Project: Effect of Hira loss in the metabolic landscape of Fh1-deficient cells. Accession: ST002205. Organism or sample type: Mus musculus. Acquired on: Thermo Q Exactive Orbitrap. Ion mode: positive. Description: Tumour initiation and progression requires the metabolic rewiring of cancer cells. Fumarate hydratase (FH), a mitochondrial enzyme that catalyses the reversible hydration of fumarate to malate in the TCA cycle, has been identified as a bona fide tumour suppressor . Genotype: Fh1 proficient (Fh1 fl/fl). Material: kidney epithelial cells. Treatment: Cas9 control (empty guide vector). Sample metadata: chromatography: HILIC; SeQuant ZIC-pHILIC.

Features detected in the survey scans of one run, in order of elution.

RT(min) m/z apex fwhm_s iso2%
18.18 339.620 1.1e6 118 -
18.18 360.047 2.9e5 95 -
18.20 128.082 3.6e5 77 -
18.22 79.021 2.7e6 9 -
18.22 144.982 2.1e6 90 -
18.22 88.076 1.7e6 12 -
18.22 158.165 3.3e5 102 -
18.26 125.107 2.6e5 161 -
18.32 102.128 1.1e6 57 -
18.34 139.050 2.6e5 56 -
18.36 272.146 5.2e5 19 -
18.36 165.113 3.4e5 92 -
18.36 168.113 3.1e5 47 -
18.36 358.050 3.0e5 132 -
18.40 212.078 4.2e5 43 -
18.40 156.077 2.9e5 139 -
18.42 273.139 2.7e5 12 -
18.44 161.092 2.7e5 111 -
18.48 482.231 4.0e5 21 -
18.54 164.067 3.6e5 208 -
18.54 146.165 2.9e5 17 -
18.54 212.115 2.7e5 52 -
18.54 226.107 2.3e5 109 -
18.55 88.076 1.6e6 12 -
18.55 198.124 3.5e5 168 -
18.55 432.280 2.5e5 22 -
18.55 151.087 2.2e5 21 -
18.57 414.259 2.9e5 58 -
18.63 88.076 1.6e6 9 -
18.65 178.122 2.9e5 112 -
18.67 399.144 2.7e5 66 -
18.75 232.117 2.3e5 8 -
18.77 550.708 3.7e5 45 -
18.81 372.065 7.0e5 145 -
18.83 212.071 2.2e5 37 -
18.87 98.983 6.7e5 168 -
18.91 88.076 1.7e6 30 -
18.91 213.094 1.1e6 30 -
18.93 374.062 6.5e5 145 -
18.93 156.138 2.7e5 73 -
18.93 285.182 2.4e5 39 -
19.05 340.122 2.5e5 44 -
19.11 300.645 4.1e5 136 -
19.11 425.177 3.5e5 48 -
19.13 376.059 2.3e5 61 -
19.15 656.251 2.5e6 120 -
19.15 447.159 5.8e5 126 -
19.30 657.254 6.8e5 78 -
19.32 212.075 3.1e5 57 -
19.36 446.167 1.1e6 128 -
19.38 323.174 8.5e5 102 -
19.38 658.247 4.6e5 72 -
19.40 123.040 4.2e5 199 -
19.40 139.018 3.3e5 192 -
19.40 202.180 2.3e5 26 -
19.42 83.060 2.6e6 63 -
19.42 90.091 2.5e6 31 -
19.42 136.112 2.3e6 180 -
19.42 102.128 2.1e6 20 -
19.42 212.087 2.1e6 61 -
19.42 74.097 2.0e6 129 -
19.42 257.152 1.5e6 70 -
19.42 315.158 1.4e6 84 -
19.42 118.086 1.3e6 169 -
19.42 113.071 1.1e6 163 -
19.42 126.055 8.6e5 11 -
19.42 88.112 7.6e5 126 -
19.42 160.097 7.3e5 165 -
19.42 86.060 7.2e5 13 -
19.42 111.055 6.4e5 148 -
19.42 119.039 6.1e5 6 -
19.42 135.101 5.9e5 85 -
19.42 128.070 5.8e5 155 -
19.42 212.078 5.5e5 89 -
19.42 102.055 4.7e5 6 -
19.42 109.076 4.6e5 160 -
19.42 291.640 4.5e5 20 -
19.42 102.091 4.5e5 8 -
19.42 90.055 4.0e5 9 -
19.42 129.066 4.0e5 164 -
19.42 141.066 3.8e5 123 -
19.42 100.112 3.8e5 5 -
19.42 96.064 3.5e5 12 -
19.42 187.127 3.3e5 94 -
19.42 81.017 3.3e5 7 -
19.42 149.117 3.2e5 63 -
19.42 97.040 3.1e5 6 -
19.42 212.115 3.1e5 37 -
19.42 243.137 3.0e5 55 -
19.42 80.049 2.5e5 5 -
19.42 84.044 2.5e5 5 -
19.42 114.066 2.5e5 18 -
19.42 97.076 2.4e5 9 -
19.42 142.050 2.4e5 17 -
19.42 139.050 2.4e5 21 -
19.42 114.055 2.3e5 7 -
19.42 86.096 2.3e5 5 -
19.42 155.107 2.2e5 8 -
19.44 270.148 1.5e6 99 -
19.44 216.066 5.2e5 163 -
19.44 428.275 4.5e5 112 -
19.44 299.163 2.4e5 32 -
19.44 155.081 2.4e5 12 -
19.46 212.059 2.3e5 13 -
19.50 212.131 2.2e5 20 -
19.52 462.145 3.5e5 57 -
19.54 382.200 1.0e6 67 -
19.54 427.154 3.0e5 61 -
19.60 144.982 1.2e6 27 -
19.60 96.064 2.2e5 12 -
19.62 212.127 3.0e5 12 -
19.62 139.015 2.2e5 11 -
19.64 212.061 3.0e5 13 -
19.70 101.071 2.2e6 13 -
19.72 213.094 1.3e6 20 -
19.76 95.060 2.5e6 21 -
19.79 193.095 5.3e5 47 -
19.81 88.076 1.5e6 12 -
19.81 143.040 9.4e5 118 -
19.81 152.128 2.9e5 53 -
19.87 104.070 2.7e6 5 -
20.01 101.071 1.6e6 18 -
20.01 88.076 8.3e5 5 -
20.07 104.070 2.7e6 11 -
20.13 104.070 2.2e6 8 -
20.27 280.121 2.5e5 41 -
20.31 143.040 8.1e5 57 -
20.33 104.070 2.7e6 7 -
20.37 212.075 2.9e5 6 -
20.39 88.076 1.0e6 23 -
20.45 95.060 2.1e6 12 -
20.47 101.071 2.7e6 17 -
20.47 382.200 8.7e5 25 -
20.47 212.115 2.7e5 9 -
20.49 102.128 9.0e5 23 -
20.51 656.251 1.8e6 27 11
20.53 270.148 1.3e6 17 -
20.55 88.076 1.4e6 9 -
20.55 257.152 8.0e5 13 -
20.55 428.275 4.3e5 34 -
20.55 271.143 2.4e5 17 -
20.57 323.174 7.8e5 19 -
20.57 212.074 3.6e5 9 -
20.57 299.162 2.2e5 13 -
20.58 406.188 7.7e5 31 -
20.58 339.620 7.0e5 51 -
20.58 372.065 5.5e5 34 -
20.58 243.137 3.4e5 46 -
20.58 360.047 3.3e5 61 -
20.60 550.708 3.1e5 46 -
20.62 88.076 1.8e6 5 -
20.62 196.080 3.4e5 55 -
20.62 212.127 3.0e5 34 -
20.62 199.108 2.8e5 25 -
20.64 90.091 1.4e6 40 -
20.64 212.067 2.4e5 21 -
20.66 102.128 1.0e6 12 -
20.68 346.031 9.6e5 281 -
20.68 195.088 7.9e5 53 -
20.68 374.062 5.3e5 33 -
20.68 445.666 2.4e5 13 -
20.70 212.084 2.4e6 65 -
20.70 212.109 1.0e6 54 -
20.70 406.690 3.0e5 20 -
20.70 142.050 2.5e5 26 -
20.70 256.165 2.4e5 12 -
20.72 214.099 2.6e6 68 -
20.72 287.221 2.3e6 268 -
20.72 212.103 2.1e6 54 -
20.72 215.094 1.3e6 61 -
20.72 236.073 1.1e6 86 -
20.72 98.983 7.0e5 182 -
20.72 212.078 6.3e5 26 -
20.72 200.173 5.4e5 282 -
20.72 212.115 3.5e5 51 -
20.72 147.076 2.3e5 21 -
20.72 399.144 2.3e5 31 -
20.74 88.076 1.9e6 7 -
20.76 212.105 2.4e6 61 -
20.76 83.060 2.0e6 9 -
20.78 212.081 9.9e5 61 -
20.78 236.081 2.2e5 8 -
20.80 212.087 2.0e6 38 -
20.80 831.113 2.8e5 6 -
20.82 168.069 4.3e5 55 -
20.82 251.054 4.1e5 90 -
20.82 348.028 3.5e5 128 -
20.82 212.118 2.9e5 26 -
20.84 88.076 1.8e6 6 -
20.84 328.201 4.1e5 28 -
20.84 98.983 4.0e5 6 -
20.84 180.159 3.0e5 76 -
20.84 406.222 2.3e5 40 -
20.86 511.733 3.5e5 9 -
20.88 438.378 2.2e5 13 -
20.90 144.065 5.1e5 280 -
20.90 243.149 2.9e5 42 -
20.90 177.112 2.2e5 16 -
20.90 316.188 2.2e5 20 -
20.92 212.112 5.1e5 54 -
20.92 92.071 3.1e5 57 -
20.94 88.076 1.8e6 9 -
20.94 261.159 4.5e5 31 -
20.94 213.148 3.1e5 14 -
20.94 342.217 3.0e5 31 -
20.94 259.190 2.7e5 15 -
20.98 252.048 4.3e5 79 -
20.98 251.175 3.4e5 46 -
21.00 124.087 2.1e6 38 -
21.02 280.162 2.7e5 22 -
21.02 247.226 2.4e5 24 -
21.04 388.226 1.2e6 15 -
21.04 290.186 5.1e5 12 -
21.04 275.258 3.0e5 38 -
21.04 354.206 2.9e5 15 -
21.04 205.086 2.9e5 18 -
21.04 356.279 2.5e5 13 -
21.04 167.081 2.2e5 12 -
21.06 445.666 2.5e5 24 -
21.06 172.169 2.4e5 20 -
21.08 88.076 2.7e6 19 -
21.08 279.159 2.0e6 19 -
21.08 228.195 4.5e5 28 -
21.08 128.082 4.0e5 79 -
21.08 294.206 3.0e5 9 -
21.08 172.133 2.9e5 74 -
21.08 237.196 2.5e5 25 -
21.10 149.023 1.9e6 20 -
21.10 202.180 5.1e5 53 -
21.10 249.185 4.4e5 14 -
21.10 139.050 4.2e5 50 -
21.10 212.074 4.0e5 14 -
21.10 146.081 4.0e5 64 -
21.10 174.992 3.9e5 84 -
21.10 253.179 3.5e5 84 -
21.10 208.169 3.4e5 15 -
21.10 156.077 3.4e5 74 -
21.10 212.118 3.1e5 26 -
21.10 165.102 3.0e5 28 -
21.10 340.122 2.6e5 7 -
21.10 175.119 2.6e5 22 -
21.10 230.117 2.4e5 7 -
21.10 238.180 2.2e5 17 -
21.10 280.169 2.2e5 14 -
21.12 262.143 2.4e5 28 -
21.13 391.284 7.6e5 19 -
21.15 220.169 9.0e5 13 -
21.15 200.201 3.0e5 14 -
21.15 198.185 2.9e5 34 -
21.15 122.081 2.7e5 86 -
21.17 226.180 2.4e5 31 -
21.19 149.071 4.2e5 107 -
21.21 124.087 2.1e6 5 -
21.23 419.315 2.5e5 17 -
21.25 338.341 3.5e5 13 -
21.27 143.082 1.9e6 12 -
21.29 538.162 3.8e5 33 -
21.29 680.479 2.5e5 20 -
21.35 250.988 6.4e5 32 -
21.37 88.076 2.2e6 8 -
21.37 610.183 1.3e6 38 33
21.39 404.186 4.7e5 19 -
21.39 212.112 2.9e5 32 -
21.47 684.202 9.4e5 42 -
21.47 685.202 7.2e5 37 29
21.47 760.219 3.8e5 56 -
21.57 79.021 2.5e6 11 -
21.59 759.221 4.9e5 54 -
21.61 151.032 1.4e6 31 -
21.65 79.021 2.3e6 28 -
21.67 758.220 6.4e5 57 -
21.67 136.062 3.6e5 133 -
21.69 832.239 3.8e5 63 -
21.72 212.081 5.3e5 41 -
21.72 233.915 2.5e5 80 -
21.76 834.238 2.7e5 46 -
21.92 88.076 1.7e6 18 -
22.06 212.112 2.2e5 28 -
22.14 90.091 1.4e6 28 -
22.16 139.050 3.4e5 26 -
22.18 833.239 3.4e5 56 -
22.22 79.021 2.6e6 17 -
22.22 88.076 1.9e6 17 -
22.30 242.284 2.5e5 46 -
22.32 98.983 3.5e5 6 -
22.34 128.953 4.3e5 157 -
22.43 212.081 4.5e5 32 -
22.43 214.253 3.7e5 59 -
22.45 79.021 2.3e6 11 -
22.45 88.076 1.9e6 22 -
22.51 79.021 2.1e6 9 -
22.63 98.983 3.1e5 5 -
22.67 79.021 2.4e6 8 -
22.67 212.078 2.3e5 12 -
22.73 304.299 5.1e5 34 -
22.75 95.060 2.7e6 6 -
22.83 228.268 2.1e6 26 -
22.87 88.076 1.5e6 11 -
23.04 79.021 2.1e6 20 -
23.04 88.076 1.9e6 12 -
23.14 186.222 1.7e6 119 -
23.14 139.050 3.9e5 57 -
23.24 125.071 2.7e6 131 -
23.24 406.202 2.1e6 72 -
23.24 88.076 1.9e6 28 -
23.26 79.021 2.2e6 20 -
23.26 90.091 1.6e6 60 -
23.48 212.076 2.2e5 32 -
23.60 212.078 3.0e5 9 -
23.73 79.021 2.2e6 19 -
23.81 212.078 2.6e5 17 -
23.89 88.076 2.6e6 54 -
24.03 130.159 9.9e5 50 -
24.11 98.983 5.3e5 116 -
24.17 212.112 2.5e5 77 -
24.56 79.021 2.0e6 39 -
24.58 88.076 1.8e6 16 -
24.60 98.983 2.9e5 8 -
24.72 98.983 3.1e5 4 -
24.81 139.050 6.6e5 83 -
24.81 212.078 4.1e5 31 -
24.85 79.021 2.0e6 12 -
